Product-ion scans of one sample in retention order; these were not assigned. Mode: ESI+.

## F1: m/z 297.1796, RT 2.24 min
strong (>30%): 297.1783 279.0649 253.0856
medium (5-30%): 235.0757 144.0568 143.0495 207.0809 280.0693
weak (<5%): 168.8105 231.2639 279.1645 251.0707 62.9926 110.9002

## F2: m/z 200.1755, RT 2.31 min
strong (>30%): 200.1756
medium (5-30%): 176.9805 128.9506 146.9608 74.0970 155.9744
weak (<5%): 63.0402 63.9396

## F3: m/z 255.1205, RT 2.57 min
strong (>30%): 255.1194
medium (5-30%): 99.9123 67.1005

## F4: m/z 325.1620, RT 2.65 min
strong (>30%): 325.1617
weak (<5%): 126.9675 307.1534 230.8396 156.1536 91.9119

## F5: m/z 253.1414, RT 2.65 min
strong (>30%): 231.0538 253.1407 213.0428 249.0649
medium (5-30%): 245.9587 90.1254 75.0813

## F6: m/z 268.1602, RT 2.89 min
strong (>30%): 268.1593
medium (5-30%): 258.7202 70.0652 145.0842 217.2661 65.9304

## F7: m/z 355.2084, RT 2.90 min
strong (>30%): 355.2089
medium (5-30%): 284.8654 66.0165 116.1221 62.9129 78.0225 53.9820

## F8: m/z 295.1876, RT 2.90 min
strong (>30%): 295.1880
medium (5-30%): 252.1962 237.1075 87.9986
weak (<5%): 56.9380

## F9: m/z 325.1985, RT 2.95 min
strong (>30%): 325.1986
medium (5-30%): 307.1512 224.8943
weak (<5%): 181.1860 117.0960 58.0737 68.0660

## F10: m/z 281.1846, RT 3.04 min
strong (>30%): 281.1838
medium (5-30%): 107.0487 211.0756 95.9429 164.9932 170.8879 56.9181

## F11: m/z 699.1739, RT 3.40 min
strong (>30%): 387.0751 369.0648 343.0861 325.0735
medium (5-30%): 249.0427 361.0936 446.3673 588.2397 141.8681 173.0017 147.8858 157.0651

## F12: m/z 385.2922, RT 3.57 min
strong (>30%): 385.2924
medium (5-30%): 123.0419 278.2818
weak (<5%): 272.8992 179.8085

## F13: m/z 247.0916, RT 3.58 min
strong (>30%): 247.0922
medium (5-30%): 149.0230 207.0320 124.0865 225.0432 229.0847 201.0905 151.0383

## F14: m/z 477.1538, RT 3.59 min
strong (>30%): 423.1222
medium (5-30%): 424.1250 441.1306 395.1283 381.1120 459.1419 107.8785 137.0570 401.1208 413.1423 277.3432 191.1490

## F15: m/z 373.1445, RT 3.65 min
strong (>30%): 133.0647 279.1013
medium (5-30%): 147.0438 225.0909 251.1060 253.0848 107.0492 134.0681 152.0898 109.9964 57.9992

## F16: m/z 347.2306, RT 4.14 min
strong (>30%): 347.2292
medium (5-30%): 300.2517 259.1698 85.0649 91.0422
weak (<5%): 56.9353 52.9825

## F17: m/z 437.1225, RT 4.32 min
strong (>30%): 437.1228
medium (5-30%): 279.0652 333.1111 88.0756
weak (<5%): 307.0968 280.0708 395.1054 350.2449 323.0543 121.0282 201.0571 357.3344

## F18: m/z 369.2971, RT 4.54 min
strong (>30%): 369.2968
medium (5-30%): 209.0779 123.0418 121.1532 137.1627
weak (<5%): 101.9130 71.9017

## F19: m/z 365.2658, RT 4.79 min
strong (>30%): 365.2665
medium (5-30%): 270.0330 249.0645 196.8614 70.9243

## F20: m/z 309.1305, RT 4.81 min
strong (>30%): 309.1307
medium (5-30%): 81.0744

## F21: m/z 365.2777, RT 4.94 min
strong (>30%): 365.2739 126.0525 307.2724 262.2141
medium (5-30%): 240.2318 95.0854
weak (<5%): 358.1595 217.7577

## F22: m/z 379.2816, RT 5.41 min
strong (>30%): 379.2826
medium (5-30%): 362.2449 99.8508 181.9271
weak (<5%): 142.1639 63.0370

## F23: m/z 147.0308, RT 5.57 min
strong (>30%): 124.0149
medium (5-30%): 123.9644 142.0256 122.0193
weak (<5%): 97.0075 147.0307 119.0492 64.9277 119.0857

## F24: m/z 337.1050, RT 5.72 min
strong (>30%): 337.1036
medium (5-30%): 64.9779 91.1154 217.0453 119.9448 145.0761
weak (<5%): 66.9236

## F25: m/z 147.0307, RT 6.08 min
strong (>30%): 124.0149
medium (5-30%): 123.9644 142.0255 122.0191 147.0309
weak (<5%): 119.0855 97.0077 64.9276

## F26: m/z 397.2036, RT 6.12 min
strong (>30%): 397.1985
medium (5-30%): 209.0782 123.0413 355.9511
weak (<5%): 237.1093 78.0560 355.7519 320.2789 299.0414 232.2822 226.2443 126.0134

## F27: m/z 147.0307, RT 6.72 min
strong (>30%): 124.0149 123.9644
medium (5-30%): 142.0254 64.9276 122.0191 105.9537
weak (<5%): 97.0075 147.0307 119.0857 130.0285 105.0703

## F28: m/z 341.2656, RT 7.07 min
strong (>30%): 341.2661
medium (5-30%): 123.0415 209.0786
weak (<5%): 193.0832 109.1011 83.0858 222.8207 62.0454

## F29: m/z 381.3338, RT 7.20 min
strong (>30%): 381.3342
medium (5-30%): 209.0786 123.0415
weak (<5%): 93.0424 306.2209

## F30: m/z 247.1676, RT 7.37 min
strong (>30%): 124.0869
medium (5-30%): 201.1634 133.1008
weak (<5%): 91.8875

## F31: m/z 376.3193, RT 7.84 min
strong (>30%): 376.3195 121.0647
medium (5-30%): 138.0913
weak (<5%): 111.8700

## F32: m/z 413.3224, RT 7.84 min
strong (>30%): 413.3225
medium (5-30%): 123.0417 364.7251 161.1317 94.1250

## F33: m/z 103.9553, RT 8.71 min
strong (>30%): 62.9294
medium (5-30%): 58.0655
weak (<5%): 62.9962 61.9051 103.9544 60.0810

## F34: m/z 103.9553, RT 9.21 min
strong (>30%): 62.9295
weak (<5%): 58.0656 81.0473

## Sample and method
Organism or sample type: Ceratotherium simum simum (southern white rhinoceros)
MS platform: Q Exactive
Sample: extract: methanol-water (1:1); method: C18 reverse phase, positive ESI, Q Exactive; material: feces; sex: male; health: healthy
Dataset: SD Zoo - Rhino fecal samples 2019
